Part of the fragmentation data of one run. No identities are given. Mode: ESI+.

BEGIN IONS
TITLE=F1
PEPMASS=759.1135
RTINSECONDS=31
622.0294 100
138.0929 36
121.0656 23
623.0310 18
139.0926 7
558.0093 6
624.0137 5
140.0698 4
182.9700 3
644.0118 3
174.9872 3
398.8783 3
170.0811 2
288.9303 2
END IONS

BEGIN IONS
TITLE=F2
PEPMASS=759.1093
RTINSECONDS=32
622.0268 100
138.0918 100
623.0295 33
121.0656 26
540.0127 9
558.0175 7
624.0375 6
331.9541 6
122.0651 5
413.9691 5
644.0163 4
287.9510 4
141.0172 3
455.9914 3
END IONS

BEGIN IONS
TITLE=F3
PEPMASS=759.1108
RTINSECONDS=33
622.0290 100
138.0916 45
121.0659 24
623.0317 20
540.0072 7
122.0699 6
621.9554 6
624.0297 6
455.9775 5
739.9400 5
334.9623 4
393.9562 4
139.0958 4
267.9538 3
END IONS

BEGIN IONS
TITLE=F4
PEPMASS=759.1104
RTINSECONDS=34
622.0306 100
138.0914 44
121.0647 36
623.0246 17
540.0112 7
122.0687 4
311.9438 3
329.9567 3
455.9904 3
413.9800 3
343.1586 3
517.8717 3
558.0235 3
412.9826 2
END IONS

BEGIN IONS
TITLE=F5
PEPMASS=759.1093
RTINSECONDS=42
622.0293 100
138.0908 50
121.0653 25
623.0356 24
139.0958 6
540.0031 5
558.0200 4
477.9846 4
413.9775 3
122.0693 3
270.9900 3
393.9671 3
245.9373 2
739.9517 2
END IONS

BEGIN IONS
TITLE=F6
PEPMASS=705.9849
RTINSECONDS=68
644.0089 100
705.9752 64
602.0242 39
646.0118 17
587.7593 12
645.0212 12
535.7407 11
207.9475 11
261.9591 11
604.0413 10
82.9481 10
390.8267 10
546.9121 10
685.9667 9
END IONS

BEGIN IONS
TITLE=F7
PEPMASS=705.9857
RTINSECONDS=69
705.9830 100
644.0087 86
645.0181 40
582.0106 22
602.0341 18
622.0400 15
353.0261 13
543.4475 11
397.0295 10
567.9823 9
426.9063 9
242.9114 8
572.5026 8
326.9315 7
END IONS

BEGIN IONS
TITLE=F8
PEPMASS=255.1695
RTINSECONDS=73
195.1155 100
239.1470 19
194.1250 17
167.1214 16
124.0400 11
248.9151 8
197.1147 8
214.0830 8
195.0721 7
220.9733 7
143.0824 7
188.9214 7
238.9288 7
133.0830 7
END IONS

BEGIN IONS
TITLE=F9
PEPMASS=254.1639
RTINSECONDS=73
254.1626 100
195.1146 61
237.1357 13
196.1157 11
125.0732 11
168.1164 9
194.1323 9
202.9810 5
126.0677 4
185.0183 4
174.1499 4
187.9727 4
212.1085 3
212.9974 3
END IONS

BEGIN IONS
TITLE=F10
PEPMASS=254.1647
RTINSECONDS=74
254.1629 100
195.1115 74
125.0708 10
223.1801 8
234.9515 7
237.1369 6
197.1228 6
212.1387 5
167.1180 5
89.0505 5
195.0705 5
207.0556 4
195.0306 4
229.9236 4
END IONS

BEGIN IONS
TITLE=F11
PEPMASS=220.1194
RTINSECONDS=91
220.1209 100
184.1000 20
116.0353 20
202.1076 13
95.0508 9
160.0959 9
172.9353 8
175.0486 8
174.9971 7
127.9238 7
191.9391 7
183.1331 6
217.1086 6
90.0507 5
END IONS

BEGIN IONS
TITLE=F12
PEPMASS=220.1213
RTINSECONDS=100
220.1179 100
90.0561 27
184.0986 26
202.1082 24
132.0972 10
156.1074 10
160.0972 10
177.0077 8
196.9436 5
END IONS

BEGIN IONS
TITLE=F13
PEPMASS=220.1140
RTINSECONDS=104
90.0564 100
202.1063 74
184.0950 46
103.0751 29
103.0614 24
100.0400 23
87.0838 20
136.9318 18
207.0526 18
191.0537 13
END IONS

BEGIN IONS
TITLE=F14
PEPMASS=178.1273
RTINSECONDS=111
119.0484 100
91.0566 38
163.9474 27
133.0946 26
135.9484 26
150.0153 18
120.0482 14
END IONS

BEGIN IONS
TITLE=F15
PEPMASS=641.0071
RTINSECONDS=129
641.0089 100
602.0344 21
201.0463 18
638.7744 17
529.8492 15
248.9136 15
496.0022 14
471.1956 14
344.1565 13
519.0292 13
390.8469 12
571.9181 12
619.9531 12
503.1154 11
END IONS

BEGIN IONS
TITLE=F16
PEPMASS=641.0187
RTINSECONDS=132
602.0216 100
391.9810 46
319.9883 45
378.0300 45
568.0565 42
341.2328 41
508.3623 41
308.8351 39
603.0327 36
269.1133 32
294.9412 30
313.1452 30
579.9686 30
247.9324 29
END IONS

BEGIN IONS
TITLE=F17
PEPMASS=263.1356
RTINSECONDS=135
261.1326 100
263.1378 30
241.0125 4
130.0604 3
147.0206 3
203.0491 3
260.8528 3
128.0714 3
241.0882 3
158.8833 3
217.0360 2
240.8841 2
132.1042 2
212.8783 2
END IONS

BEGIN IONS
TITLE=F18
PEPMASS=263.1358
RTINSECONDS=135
261.1308 100
263.1358 56
261.0901 4
260.2902 3
241.0355 3
261.1825 3
260.7656 3
183.9224 2
132.0773 2
END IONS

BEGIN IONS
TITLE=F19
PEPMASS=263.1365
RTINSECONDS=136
261.1312 100
263.1356 23
145.0603 3
170.1216 3
205.0492 2
137.0956 2
245.0751 2
END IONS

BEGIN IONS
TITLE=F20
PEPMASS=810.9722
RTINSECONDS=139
188.0927 100
608.2320 48
138.0544 46
170.0808 37
128.0701 27
188.0704 25
171.0862 20
421.1497 20
644.0060 19
126.0590 18
204.0887 18
218.0717 17
405.1562 17
609.2310 14
END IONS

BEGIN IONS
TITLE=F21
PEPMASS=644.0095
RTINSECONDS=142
644.0068 100
640.9915 13
602.0249 8
603.0298 5
641.5171 4
284.0866 4
333.6961 4
445.4572 4
259.0890 4
347.6807 4
542.9712 3
348.1965 3
392.8861 3
419.1249 3
END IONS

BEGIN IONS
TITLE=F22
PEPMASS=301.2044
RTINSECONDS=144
283.1765 100
89.0605 48
133.0862 22
177.1124 18
284.1799 14
239.1522 4
END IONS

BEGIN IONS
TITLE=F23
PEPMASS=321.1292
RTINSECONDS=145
319.1357 100
321.1338 55
261.1324 7
319.2271 3
233.0761 3
186.9193 3
298.0655 3
175.0822 2
189.1111 2
263.1271 2
284.0977 2
138.0695 2
210.8810 2
76.0414 2
END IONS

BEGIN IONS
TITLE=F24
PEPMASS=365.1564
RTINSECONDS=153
365.1575 100
363.1639 26
294.0729 3
158.1131 2
340.2211 2
298.7377 2
211.0501 2
317.0515 2
192.8426 2
318.0316 2
256.1589 1
262.1194 1
273.0062 1
345.1583 1
END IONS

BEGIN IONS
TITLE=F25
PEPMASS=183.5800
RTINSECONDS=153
161.0657 100
139.0504 26
141.9595 25
163.0261 25
159.9718 22
148.0518 20
113.9634 20
145.0194 19
87.9319 16
167.0234 14
160.9739 12
130.9713 10
149.0391 9
152.0610 9
END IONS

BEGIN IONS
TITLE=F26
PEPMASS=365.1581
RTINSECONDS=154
363.1625 100
365.1570 43
305.1577 8
END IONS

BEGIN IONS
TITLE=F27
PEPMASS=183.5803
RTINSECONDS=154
161.0668 100
145.0179 43
163.0275 34
141.9570 26
97.9724 24
113.9650 22
162.0229 14
148.0569 13
159.9696 13
142.9998 12
148.9708 12
151.0269 12
165.0264 11
115.9819 10
END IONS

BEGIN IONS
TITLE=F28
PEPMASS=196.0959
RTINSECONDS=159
196.0946 100
168.0491 13
148.0578 12
178.9667 12
163.0293 11
107.0695 11
133.0873 9
85.0390 9
156.9696 9
100.0742 7
89.0503 6
179.1410 6
END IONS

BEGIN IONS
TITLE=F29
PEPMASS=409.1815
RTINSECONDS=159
409.1800 100
407.1860 14
362.1834 6
347.0225 6
131.0031 6
399.8478 6
402.4921 5
101.0617 5
260.2364 5
227.0724 5
399.1702 5
319.8377 4
402.9272 4
321.1290 4
END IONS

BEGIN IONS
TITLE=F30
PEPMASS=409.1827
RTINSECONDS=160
409.1837 100
407.1880 39
350.1944 3
349.1893 2
277.0875 2
173.1175 2
247.9316 2
261.0222 2
149.9630 2
257.8719 2
120.0817 2
210.2664 2
364.1663 2
311.1098 2
END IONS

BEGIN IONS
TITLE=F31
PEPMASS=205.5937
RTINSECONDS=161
183.0785 100
161.0659 79
189.0454 23
163.0276 21
126.0452 15
139.0548 12
140.0617 11
185.0709 11
145.0196 10
148.0565 9
174.0750 9
152.0810 7
143.0030 6
132.0769 6
END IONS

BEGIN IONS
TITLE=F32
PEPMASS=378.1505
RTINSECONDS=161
243.0883 100
378.1515 44
172.0835 26
216.0786 24
198.0699 11
84.9314 10
170.0780 10
211.0241 9
337.1884 9
296.1444 8
158.1038 8
164.0758 7
178.1112 7
120.0785 7
END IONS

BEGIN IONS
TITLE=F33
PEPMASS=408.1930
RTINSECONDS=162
408.1925 100
349.1856 47
194.9885 6
360.1837 5
406.2062 4
261.1391 4
350.1909 4
333.0601 3
212.0603 3
360.0936 3
349.3341 3
355.1265 3
309.1691 3
339.2175 3
END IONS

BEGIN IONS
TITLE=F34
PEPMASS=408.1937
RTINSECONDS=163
408.1900 100
349.1839 50
231.0995 6
390.2343 6
136.0779 5
76.8788 5
314.0810 5
349.0789 5
375.1432 5
207.9531 5
383.9797 5
271.0931 5
168.0964 4
364.2941 4
END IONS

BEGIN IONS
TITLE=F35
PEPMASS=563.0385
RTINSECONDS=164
293.0141 100
295.0104 20
294.0164 16
156.0141 4
326.9910 4
311.0261 4
345.0019 3
312.0213 2
481.2557 2
509.7285 2
END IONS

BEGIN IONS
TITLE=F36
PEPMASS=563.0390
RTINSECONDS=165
293.0138 100
295.0077 15
294.0159 12
271.0356 4
311.0250 3
END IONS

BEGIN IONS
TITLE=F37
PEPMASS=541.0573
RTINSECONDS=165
271.0312 100
156.0112 38
272.0338 16
273.0285 8
157.0155 3
108.0450 2
END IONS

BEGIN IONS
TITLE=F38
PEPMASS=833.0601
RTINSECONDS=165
293.0139 100
563.0399 16
294.0150 13
295.0123 9
565.0318 3
311.0272 3
564.0506 3
END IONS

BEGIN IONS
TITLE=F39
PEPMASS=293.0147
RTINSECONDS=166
293.0146 100
289.9924 6
226.9905 6
247.0026 5
253.9910 5
233.0701 5
235.0984 5
219.1366 4
271.0363 4
184.1659 4
153.9762 4
205.0054 4
267.0260 4
275.1054 4
END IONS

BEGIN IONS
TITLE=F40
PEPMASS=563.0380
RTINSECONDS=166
293.0149 100
294.0136 15
295.0096 11
311.0327 5
378.1218 5
291.9383 4
518.5438 4
293.1523 4
503.5204 4
330.1143 4
488.0189 4
421.1266 4
363.0138 3
482.6572 3
END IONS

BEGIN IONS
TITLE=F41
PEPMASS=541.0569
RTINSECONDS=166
271.0329 100
156.0118 34
227.1044 15
272.0327 14
273.0240 7
108.0435 5
271.0001 5
157.0047 4
273.1467 4
249.8918 4
293.0198 3
205.0897 3
230.1314 3
271.1171 3
END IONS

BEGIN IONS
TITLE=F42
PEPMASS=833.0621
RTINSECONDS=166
293.0130 100
563.0436 21
295.0104 13
564.0357 11
128.0815 8
311.0302 7
261.0656 7
271.0365 7
445.7421 7
622.0388 6
294.0105 6
310.0115 6
830.0485 6
310.9938 5
END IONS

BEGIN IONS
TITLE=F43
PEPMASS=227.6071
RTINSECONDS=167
205.0915 100
161.0661 88
139.0541 41
163.0294 38
145.0226 35
174.0751 31
189.0452 28
152.0591 24
207.0553 24
183.0801 21
148.0601 19
147.0235 17
189.0852 12
145.9319 12
END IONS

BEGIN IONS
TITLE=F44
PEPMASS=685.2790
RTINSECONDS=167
415.2526 100
416.2609 15
89.0562 14
177.1143 10
156.0109 9
413.2051 6
203.0260 5
544.5544 4
292.0361 4
347.8355 4
340.9608 4
87.0437 4
116.0267 4
223.0675 4
END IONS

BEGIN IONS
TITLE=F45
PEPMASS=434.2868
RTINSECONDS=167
415.2537 100
89.0604 38
133.0861 37
432.2797 33
416.2566 22
177.1126 16
221.1395 6
417.2591 5
371.2293 4
134.0895 3
327.2013 3
178.1152 2
265.1619 2
END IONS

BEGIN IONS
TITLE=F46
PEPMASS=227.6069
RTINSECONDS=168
205.0922 100
161.0652 63
207.0549 53
183.0780 33
189.0454 26
139.0538 25
145.0164 22
145.9304 17
181.0437 17
191.1164 13
126.0428 13
168.9853 13
89.0625 12
91.0232 12
END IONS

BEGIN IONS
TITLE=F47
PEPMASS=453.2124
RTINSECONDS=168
451.2152 100
453.2130 24
393.2083 10
394.2094 2
END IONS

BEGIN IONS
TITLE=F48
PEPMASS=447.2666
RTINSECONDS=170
429.2330 100
103.0403 43
430.2428 34
89.0611 30
133.0902 25
191.0903 24
393.2148 23
297.1593 13
431.2415 13
265.1674 13
349.0271 12
177.1137 10
414.1539 10
236.1241 9
END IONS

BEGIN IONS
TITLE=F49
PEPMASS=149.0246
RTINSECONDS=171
149.0241 100
121.0305 15
132.1066 10
135.0423 10
103.0197 9
121.0737 9
99.0068 7
END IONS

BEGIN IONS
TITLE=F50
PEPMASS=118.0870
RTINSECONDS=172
118.0870 100
91.3806 11
END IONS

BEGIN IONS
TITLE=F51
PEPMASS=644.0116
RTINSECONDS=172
644.0127 100
602.0286 28
641.0055 17
297.0814 13
344.9558 13
376.2341 12
403.9371 12
246.9233 11
291.0721 10
524.5435 10
316.8484 9
613.5965 9
394.1804 9
380.0527 8
END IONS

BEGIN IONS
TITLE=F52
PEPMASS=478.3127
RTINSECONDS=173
459.2803 100
133.0864 62
89.0603 57
476.3063 54
460.2834 29
177.1128 25
221.1388 9
461.2873 6
415.2521 6
478.3154 3
265.1651 3
371.2235 3
134.0898 3
87.0453 3
END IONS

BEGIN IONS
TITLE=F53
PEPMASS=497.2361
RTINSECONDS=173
497.2344 100
495.2370 4
319.0482 2
164.9121 1
271.1358 1
354.9986 1
249.0510 1
187.0123 1
453.2084 1
182.1636 1
349.0404 1
213.0544 1
229.0373 1
416.2487 1
END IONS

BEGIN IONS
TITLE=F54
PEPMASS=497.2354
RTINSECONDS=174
497.2357 100
495.2376 48
437.2324 4
456.4961 2
495.1872 2
438.2184 2
234.0322 2
339.1120 2
448.5087 2
169.0557 2
173.0649 2
209.0510 2
220.0396 2
243.0086 2
END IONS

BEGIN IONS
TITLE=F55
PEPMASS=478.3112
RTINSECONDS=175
459.2798 100
476.3070 49
89.0606 47
133.0863 44
177.1130 25
460.2819 24
221.1372 6
461.2843 5
265.1665 5
309.1904 4
134.0893 3
415.2524 3
478.3115 3
178.1135 2
END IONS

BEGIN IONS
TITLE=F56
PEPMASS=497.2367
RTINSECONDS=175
495.2425 100
497.2416 20
437.2344 9
438.2353 2
END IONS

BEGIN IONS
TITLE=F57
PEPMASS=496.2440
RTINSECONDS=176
496.2469 100
437.2340 38
438.2417 6
471.5504 5
303.3451 4
223.9309 4
268.2520 4
174.0535 4
493.1142 3
266.1739 3
287.1556 3
225.0911 3
482.3800 3
330.1006 3
END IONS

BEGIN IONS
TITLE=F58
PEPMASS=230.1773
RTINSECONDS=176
184.1696 100
230.1759 43
166.1585 12
115.0796 4
193.0446 4
79.0584 4
154.0954 3
193.0853 3
164.1439 3
130.1265 3
136.9319 3
185.1468 3
214.1460 3
125.0696 3
END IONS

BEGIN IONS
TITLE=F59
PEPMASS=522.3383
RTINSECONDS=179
503.3067 100
520.3329 97
133.0862 36
89.0603 31
504.3107 23
177.1126 18
221.1378 7
522.3384 6
505.3113 6
265.1646 4
309.1921 3
134.0905 3
459.2806 3
353.2170 2
END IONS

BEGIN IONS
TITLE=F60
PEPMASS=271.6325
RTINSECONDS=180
249.1217 100
184.1714 60
227.1073 56
233.0695 51
207.0565 50
139.0530 50
174.0758 39
161.0648 33
183.0731 32
145.0150 26
118.0860 25
189.0401 24
218.0992 24
148.0553 23
END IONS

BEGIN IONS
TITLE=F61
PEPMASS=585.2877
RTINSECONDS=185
585.2891 100
583.2937 59
525.2875 11
558.0314 2
582.9255 2
399.6952 2
406.2148 2
496.4672 2
269.9431 2
484.0584 2
149.0630 2
222.0189 2
496.3879 2
368.0806 2
END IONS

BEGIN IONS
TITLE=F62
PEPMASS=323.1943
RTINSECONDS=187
323.1938 100
270.1144 20
160.0439 11
207.0322 11
156.0450 10
246.1075 10
199.0986 10
216.1439 10
301.9921 10
279.1204 9
320.0939 9
153.0996 8
240.2374 8
308.2512 8
END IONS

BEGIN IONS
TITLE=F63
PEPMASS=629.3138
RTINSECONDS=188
629.3148 100
627.3217 5
150.9845 2
201.1084 2
518.1855 2
549.6072 2
626.9842 2
383.1554 2
315.1597 2
156.9772 2
276.9011 2
547.2292 2
203.9828 2
463.3326 2
END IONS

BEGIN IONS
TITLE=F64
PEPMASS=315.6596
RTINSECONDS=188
315.6568 100
270.2078 71
293.1423 52
233.0676 45
207.0518 29
189.0423 27
240.1110 20
277.0945 20
144.0769 19
89.0606 19
251.0828 19
145.0179 19
294.1492 18
163.0266 16
END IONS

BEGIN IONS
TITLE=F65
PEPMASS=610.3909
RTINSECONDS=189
608.3852 100
591.3588 44
133.0863 23
89.0605 17
592.3595 13
177.1129 8
610.3920 7
221.1367 3
593.3611 3
134.0908 2
END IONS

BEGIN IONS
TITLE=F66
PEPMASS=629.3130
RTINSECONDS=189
627.3207 100
629.3168 73
569.3126 15
570.3235 3
301.1209 3
210.0871 2
345.1170 2
471.7069 2
442.9778 2
607.9650 2
622.0208 2
END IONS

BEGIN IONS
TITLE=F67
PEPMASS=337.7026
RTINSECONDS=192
89.0599 100
188.1052 65
144.0789 49
133.0875 46
166.0901 46
329.1887 32
315.1550 27
227.1067 25
233.0676 25
177.1106 24
207.0578 16
293.1407 16
321.1194 16
163.0285 14
END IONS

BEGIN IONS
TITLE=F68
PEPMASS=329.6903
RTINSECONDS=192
89.0608 100
188.1053 76
144.0782 63
133.0858 54
166.0921 42
177.1137 33
221.1374 24
329.6862 17
134.0888 16
158.1178 11
283.1816 11
91.0772 10
131.0718 10
210.0743 9
END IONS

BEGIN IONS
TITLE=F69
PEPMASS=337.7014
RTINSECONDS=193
89.0608 100
133.0888 50
144.0756 43
166.0904 42
177.1128 37
188.1043 30
251.0803 29
232.1326 27
240.1103 27
329.1949 25
315.1553 21
218.1019 20
189.0430 19
210.1157 17
END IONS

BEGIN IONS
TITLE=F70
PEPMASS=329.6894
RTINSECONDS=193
133.0874 100
89.0603 79
144.0777 75
166.0904 58
177.1102 45
188.1030 22
210.1178 16
134.0887 14
131.0697 14
265.1653 11
158.2032 8
167.0882 7
318.6758 7
90.0625 7
END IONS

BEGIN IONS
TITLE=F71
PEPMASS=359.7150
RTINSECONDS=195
89.0611 100
166.0914 86
144.0775 62
351.1989 60
133.0860 53
188.1052 39
210.1167 32
177.1128 21
232.1303 20
221.1428 16
351.7086 14
340.7155 12
283.1770 11
329.1834 10
END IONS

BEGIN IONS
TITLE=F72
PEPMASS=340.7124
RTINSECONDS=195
89.0602 100
133.0863 76
177.1123 40
155.1006 34
102.0688 24
80.0547 16
124.0812 16
146.0940 14
221.1381 12
134.0904 11
199.1283 11
178.1154 9
164.1059 8
87.0461 7
END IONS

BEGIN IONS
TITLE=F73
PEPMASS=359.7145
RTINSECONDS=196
89.0603 100
188.1048 62
133.0873 60
351.2006 59
166.0896 57
144.0782 48
177.1136 27
232.1289 26
210.1185 22
351.7062 18
221.1355 16
352.2061 15
329.1920 10
102.0681 10
END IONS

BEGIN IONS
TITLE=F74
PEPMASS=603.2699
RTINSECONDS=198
415.1641 100
245.0712 30
227.0599 29
263.0822 27
416.1678 16
209.0489 7
417.1735 4
433.1753 4
264.0823 3
246.0768 3
228.0639 3
419.1492 2
END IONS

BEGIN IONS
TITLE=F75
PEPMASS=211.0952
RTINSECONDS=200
211.0963 100
105.0331 15
172.0905 12
160.1037 11
203.9438 9
151.1463 7
169.1244 7
81.0713 6
106.8670 6
173.0136 6
106.9193 5
END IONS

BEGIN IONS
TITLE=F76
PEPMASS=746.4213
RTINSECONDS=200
746.4233 100
540.6829 5
743.4810 5
433.1016 4
743.4131 4
596.2972 3
89.0610 3
542.1285 3
559.1039 3
287.1166 3
737.9689 3
237.1253 3
558.1469 3
664.0380 2
END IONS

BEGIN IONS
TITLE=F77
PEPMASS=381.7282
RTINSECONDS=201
144.0770 100
89.0607 95
133.0857 87
373.2168 71
166.0878 60
210.1175 29
277.0927 28
188.1054 27
380.2189 27
359.1876 26
195.1028 26
359.0411 24
243.9353 20
232.1324 19
END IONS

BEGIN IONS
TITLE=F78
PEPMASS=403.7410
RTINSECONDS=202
89.0608 100
133.0852 96
166.0918 83
395.2278 74
232.1333 52
188.1046 44
177.1119 34
210.1139 34
384.2415 29
221.1378 21
395.7342 21
144.0802 14
384.7390 14
396.2280 11
END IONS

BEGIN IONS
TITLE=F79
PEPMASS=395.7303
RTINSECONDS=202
89.0599 100
166.0923 91
133.0859 72
144.0774 58
177.1136 57
210.1188 29
131.0707 26
178.1153 25
373.2147 25
175.0982 24
393.2191 23
134.0920 23
102.0708 21
232.1335 21
END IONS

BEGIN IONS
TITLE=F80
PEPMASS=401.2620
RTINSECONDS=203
89.0606 100
133.0860 98
177.1115 59
166.0898 59
384.2302 56
395.2274 44
210.1158 43
199.1259 42
188.1041 38
232.1275 35
392.7593 30
381.2045 25
80.0545 23
221.1423 21
END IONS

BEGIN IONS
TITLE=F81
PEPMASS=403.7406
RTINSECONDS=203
89.0600 100
395.2240 95
133.0863 67
166.0917 49
188.1030 32
144.0802 30
384.2391 29
221.1410 24
210.1121 23
395.7333 22
177.1130 22
232.1315 21
173.0813 20
384.7376 18
END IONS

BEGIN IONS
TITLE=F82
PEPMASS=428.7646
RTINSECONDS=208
89.0599 100
133.0861 93
177.1128 64
221.1424 27
155.0991 25
124.0810 19
199.1271 17
146.0985 11
102.0648 10
134.0888 10
80.0564 8
87.0464 7
156.1012 7
265.1638 7
END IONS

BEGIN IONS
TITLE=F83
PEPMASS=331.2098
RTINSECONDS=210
331.2088 100
329.1994 10
229.0768 2
211.0608 2
186.0026 1
206.0085 1
236.1190 1
261.1436 1
139.0106 1
286.0760 1
136.1245 1
249.0796 1
248.9287 1
252.8761 1
END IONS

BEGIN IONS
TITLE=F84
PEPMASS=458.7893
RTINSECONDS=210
89.0605 100
177.1118 87
133.0850 80
188.1042 44
457.2295 26
155.1008 23
221.1370 21
166.0915 15
450.2729 15
272.1913 14
87.0470 14
102.0691 12
199.1250 11
199.1757 10
END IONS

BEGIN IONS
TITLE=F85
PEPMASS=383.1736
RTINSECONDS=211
383.1787 100
229.0789 73
247.0848 69
211.0635 20
381.2266 8
183.0685 8
230.0802 6
223.0061 6
237.0817 6
155.0239 5
248.0875 5
297.1115 5
181.0349 5
264.1312 5
END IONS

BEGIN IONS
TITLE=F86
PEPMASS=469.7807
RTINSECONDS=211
133.0875 100
89.0607 86
188.1038 74
221.1422 50
177.1136 46
461.2625 37
461.7665 29
210.1193 24
144.0769 23
87.0473 21
458.7927 21
232.1279 19
178.1157 17
90.0647 17
END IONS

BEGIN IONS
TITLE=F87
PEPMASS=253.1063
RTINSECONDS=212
247.0851 100
229.0658 35
211.0622 31
155.1159 22
217.0789 20
209.1180 19
131.0847 19
201.0875 19
79.0514 18
230.0616 18
235.0630 17
80.9465 17
123.0494 16
196.1062 15
END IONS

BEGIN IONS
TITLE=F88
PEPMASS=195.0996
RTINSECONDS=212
195.0995 100
174.9614 11
192.1133 7
135.0415 7
163.0770 7
159.0102 6
83.0860 6
85.9470 6
95.0512 6
164.0762 6
117.0679 5
135.0836 4
183.9157 4
END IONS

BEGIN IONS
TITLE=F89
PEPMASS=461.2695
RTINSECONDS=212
89.0606 100
133.0855 74
166.0902 54
177.1149 52
188.1077 43
210.1161 34
221.1376 32
232.1360 31
199.1243 30
144.0786 30
265.1653 21
87.0453 16
102.0673 15
287.0717 15
END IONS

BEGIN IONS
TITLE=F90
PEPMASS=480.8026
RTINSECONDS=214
89.0611 100
133.0865 96
177.1120 58
221.1394 33
472.2854 24
166.0924 23
144.0787 21
210.1178 20
188.1017 15
479.2412 15
155.1002 14
199.1281 11
265.1646 10
131.0726 10
END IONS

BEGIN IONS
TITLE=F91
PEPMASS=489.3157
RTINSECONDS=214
89.0602 100
133.0856 88
193.0502 78
177.1155 53
483.2776 42
481.3050 35
232.1351 31
221.1395 30
480.8047 29
243.1566 26
475.2093 21
483.7679 21
166.0943 19
254.1424 17
END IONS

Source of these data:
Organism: Homo sapiens
Instrument: maXis
Study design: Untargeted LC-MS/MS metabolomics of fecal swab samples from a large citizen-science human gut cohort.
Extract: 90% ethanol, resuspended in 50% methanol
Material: feces
Clinical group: unhealthy (not otherwise specified)
Data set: AmericanGut3K dataset
